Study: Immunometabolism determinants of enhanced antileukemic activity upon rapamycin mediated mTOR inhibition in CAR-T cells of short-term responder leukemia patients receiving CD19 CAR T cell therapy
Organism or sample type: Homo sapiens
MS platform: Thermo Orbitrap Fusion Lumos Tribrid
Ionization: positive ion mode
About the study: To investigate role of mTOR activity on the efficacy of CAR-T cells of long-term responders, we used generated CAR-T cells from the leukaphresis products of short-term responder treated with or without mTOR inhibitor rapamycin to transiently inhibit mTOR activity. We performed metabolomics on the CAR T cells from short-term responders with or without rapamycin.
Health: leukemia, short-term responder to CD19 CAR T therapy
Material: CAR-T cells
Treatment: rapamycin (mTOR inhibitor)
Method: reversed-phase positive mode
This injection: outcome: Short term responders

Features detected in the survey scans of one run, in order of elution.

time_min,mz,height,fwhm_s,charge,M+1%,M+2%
1.79,118.0862,1.4e6,16,-,-,-
1.79,151.0539,1.3e6,6,1,16,-
1.79,437.0280,1.3e6,5,-,-,-
1.79,235.0154,1.3e6,6,1,8,7
1.79,216.0329,1.2e6,4,2,15,-
1.79,133.0433,6.6e5,6,-,-,-
1.79,113.0202,6.5e5,4,-,-,-
1.79,431.0583,6.2e5,6,1,18,-
1.79,223.9916,4.8e5,8,-,-,-
1.79,205.9809,4.4e5,8,-,-,-
1.79,295.0365,3.9e5,6,-,-,-
1.79,129.0182,3.9e5,6,-,-,-
1.79,114.0265,3.2e5,6,-,-,-
1.79,445.0165,3.1e5,5,-,-,-
1.80,247.0076,2.0e6,9,1,8,-
1.80,218.0352,1.2e6,6,-,-,-
1.80,160.0319,1.0e6,6,-,-,-
1.80,130.0245,7.3e5,3,-,-,-
1.80,314.0590,6.8e5,3,-,-,-
1.80,417.0695,4.6e5,5,-,-,-
1.80,150.0477,3.6e5,7,-,-,-
1.80,543.9996,3.2e5,5,-,-,-
1.81,215.0162,1.2e6,6,1,9,-
1.81,125.9862,6.2e5,3,-,-,-
1.81,265.0343,4.9e5,7,1,15,15
1.81,281.0118,4.3e5,9,-,-,-
1.81,213.0797,3.9e5,5,-,-,-
1.81,210.0608,3.7e5,6,-,-,-
1.81,545.0065,3.3e5,6,-,-,-
1.81,459.0099,3.1e5,6,-,-,-
1.82,241.0234,1.8e6,9,1,8,-
1.82,194.1176,5.2e5,26,-,-,-
1.82,424.0152,4.9e5,6,-,-,-
1.82,147.5254,4.7e5,6,-,-,-
1.82,142.0214,4.0e5,6,-,-,-
1.82,441.9977,3.1e5,6,1,48,-
1.83,140.9820,2.7e5,21,-,-,-
1.84,139.0754,3.1e5,191,-,-,-
1.85,153.0407,5.0e5,5,-,-,-
1.86,123.0804,6.4e5,51,-,-,-
1.86,125.9862,6.2e5,5,-,-,-
1.86,294.1009,3.4e5,7,-,-,-
1.87,312.1114,7.2e5,9,1,13,-
1.90,217.1049,3.1e5,35,-,-,-
1.92,235.0004,3.3e5,10,-,-,-
1.93,125.9862,6.7e5,2,-,-,-
1.93,137.1324,5.6e5,5,-,-,-
1.93,290.1350,3.3e5,6,-,-,-
1.94,116.9661,6.3e5,6,-,-,-
1.95,129.0522,4.5e5,6,-,-,-
1.95,140.9820,2.8e5,5,-,-,-
1.96,128.9507,8.1e5,9,-,-,-
1.96,274.0922,7.0e5,7,1,14,-
1.97,113.9636,1.7e6,7,-,-,-
1.97,314.0848,4.9e5,8,1,15,-
1.98,136.0755,3.6e5,2,-,-,-
1.99,335.0237,5.0e5,6,-,-,-
2.00,259.0925,1.9e6,4,1,12,-
2.00,208.1543,1.1e6,5,1,13,-
2.00,229.9748,8.9e5,6,-,-,-
2.00,274.9723,6.4e5,6,-,-,-
2.00,281.0744,4.8e5,4,-,-,-
2.00,367.0250,3.1e5,4,-,-,-
2.00,174.0138,3.0e5,6,-,-,-
2.00,271.0013,2.7e5,6,-,-,-
2.01,246.9774,5.8e5,6,-,-,-
2.01,123.0440,5.7e5,2,-,-,-
2.01,227.9983,5.5e5,7,-,-,-
2.02,122.0964,3.3e5,35,-,-,-
2.03,204.0631,4.2e5,5,-,-,-
2.04,123.0440,1.0e6,4,1,13,-
2.04,147.0441,7.0e5,5,1,12,-
2.04,119.0491,6.6e5,5,1,14,-
2.05,128.9508,1.0e6,7,-,-,-
2.05,130.9663,7.6e5,6,-,-,-
2.07,125.9862,7.9e5,8,-,-,-
2.07,140.9820,3.4e5,6,-,-,-
2.08,151.0353,4.0e5,33,-,-,-
2.09,130.9664,6.4e5,5,-,-,-
2.09,128.0192,5.0e5,6,-,-,-
2.09,484.1165,4.3e5,7,1,22,-
2.09,635.1408,4.2e5,7,1,32,-
2.09,320.0912,3.8e5,5,-,-,-
2.10,308.0820,1.7e6,7,2,21,-
2.10,326.1235,4.8e5,11,1,25,-
2.10,608.0888,3.2e5,42,-,-,-
2.10,326.0568,2.9e5,8,-,-,-
2.11,125.9862,8.6e5,3,-,-,-
2.11,126.1365,7.7e5,11,-,-,-
2.11,137.1324,5.8e5,4,-,-,-
2.11,140.9821,3.6e5,10,-,-,-
2.11,110.0087,3.6e5,28,-,-,-
2.12,236.9389,5.0e5,12,-,-,-
2.12,345.1374,3.2e5,9,-,-,-
2.12,238.9278,3.2e5,20,-,-,-
2.13,190.9931,3.2e5,29,-,-,-
2.14,118.0862,1.3e6,14,-,-,-
2.15,344.1339,1.2e6,12,-,-,-
2.15,116.9662,8.0e5,16,-,-,-
2.15,135.9453,4.2e5,10,-,-,-
2.18,137.1325,5.7e5,10,-,-,-
2.18,105.0484,4.2e5,2,-,-,-
2.18,104.0421,3.3e5,2,-,-,-
2.21,202.9968,1.0e6,7,-,-,-
2.21,395.9989,5.9e5,7,1,15,-
2.21,221.9761,5.8e5,9,-,-,-
2.21,274.9552,3.7e5,7,-,-,-
2.22,105.0484,1.3e6,2,1,4,-
2.22,167.0229,9.7e5,6,-,-,-
2.22,381.0344,5.3e5,6,1,13,-
2.22,298.0225,3.7e5,5,-,-,-
2.22,334.0431,3.5e5,7,-,-,-
2.22,328.0328,3.5e5,7,-,-,-
2.22,244.0234,2.9e5,9,-,-,-
2.23,299.0302,1.9e6,4,1,10,12
2.23,222.9839,1.4e6,7,-,-,-
2.23,405.1093,1.2e6,4,1,14,-
2.23,267.0801,1.1e6,6,1,16,14
2.23,218.0049,1.0e6,7,-,-,-
2.23,104.0421,9.4e5,4,-,-,-
2.23,202.0325,8.7e5,9,-,-,-
2.23,239.9866,8.3e5,9,-,-,-
2.23,263.0025,7.4e5,9,-,-,-
2.23,289.0751,5.2e5,5,-,-,-
2.23,191.0339,5.2e5,9,1,13,20
2.23,145.0409,4.3e5,6,-,-,-
2.23,389.1316,3.6e5,4,1,22,-
2.23,179.0166,3.5e5,7,-,-,-
2.23,344.0275,3.5e5,6,-,-,-
2.23,103.0359,3.5e5,5,-,-,-
2.23,122.0331,3.3e5,6,-,-,-
2.23,429.0893,3.3e5,4,-,-,-
2.23,333.9989,3.1e5,6,-,-,-
2.23,340.0562,2.8e5,4,-,-,-
2.23,285.0907,2.7e5,6,-,-,-
2.23,138.0914,2.7e5,345,-,-,-
2.24,235.0077,4.5e5,7,-,-,-
2.24,211.9916,4.4e5,6,-,-,-
2.24,339.0486,2.8e5,5,-,-,-
2.25,322.0769,9.5e5,7,1,12,-
2.25,344.0587,3.8e5,7,-,-,-
2.26,126.1364,5.9e5,6,-,-,-
2.26,203.0079,3.8e5,5,-,-,-
2.27,181.0261,1.5e6,5,-,-,-
2.27,226.0840,1.1e6,5,1,8,-
2.27,198.0526,2.7e5,6,-,-,-
2.29,140.9820,3.5e5,4,-,-,-
2.30,343.1470,1.7e6,6,1,14,-
2.30,128.9507,1.0e6,4,-,-,-
2.33,130.9664,7.4e5,7,-,-,-
2.34,198.0873,1.0e6,5,1,8,-
2.34,128.0192,4.9e5,4,-,-,-
2.36,182.9852,1.4e6,157,-,-,-
2.36,116.9662,1.0e6,18,-,-,-
2.38,125.9862,8.7e5,15,-,-,-
2.38,137.9869,5.8e5,66,-,-,-
2.39,130.9665,7.1e5,6,-,-,-
2.40,137.1325,5.7e5,7,-,-,-
2.43,135.9453,5.4e5,8,-,-,-
2.45,388.1095,5.7e5,9,2,38,-
2.45,238.9278,2.7e5,49,-,-,-
2.46,128.9508,1.2e6,13,-,-,-
2.46,140.9821,4.2e5,15,1,10,18
2.46,148.9768,2.8e5,191,-,-,-
2.48,126.1365,4.7e5,10,-,-,-
2.51,130.9664,7.9e5,11,-,-,-
2.51,128.0192,5.9e5,7,-,-,-
2.51,130.0079,3.2e5,164,-,-,-
2.54,135.9453,6.3e5,9,-,-,-
2.56,137.1325,5.9e5,7,-,-,-
2.59,128.9508,1.1e6,8,-,-,-
2.60,268.1041,4.9e5,6,1,16,-
2.61,123.0804,5.0e5,17,-,-,-
2.61,176.9720,4.3e5,176,-,-,-
2.63,133.1052,1.7e6,6,1,3,-
2.63,128.0193,5.7e5,9,-,-,-
2.63,137.1324,5.7e5,4,-,-,-
2.66,135.9453,6.9e5,6,-,-,-
2.69,125.9862,9.2e5,13,-,-,-
2.71,365.1124,2.8e5,7,-,-,-
2.72,137.1325,6.5e5,4,-,-,-
2.73,128.9508,1.0e6,7,-,-,-
2.73,140.9821,4.2e5,11,-,-,-
2.75,135.9453,6.6e5,6,-,-,-
2.76,137.1325,5.7e5,8,-,-,-
2.76,126.1364,3.9e5,4,-,-,-
2.79,156.9660,5.0e5,172,-,-,-
2.81,116.9662,1.1e6,19,-,-,-
2.82,123.0804,5.1e5,11,-,-,-
2.84,118.0862,1.6e6,166,-,-,-
2.84,128.0192,6.3e5,12,-,-,-
2.84,137.9869,5.7e5,18,-,-,-
2.84,167.1630,5.4e5,8,1,14,-
2.84,140.9821,4.5e5,37,-,-,-
2.84,139.9633,3.3e5,86,-,-,-
2.85,130.9664,7.7e5,19,-,-,-
2.85,172.9772,3.0e5,175,-,-,-
2.86,110.0087,4.1e5,63,-,-,-
2.87,125.9862,9.5e5,9,-,-,-
2.89,102.9703,2.7e5,16,-,-,-
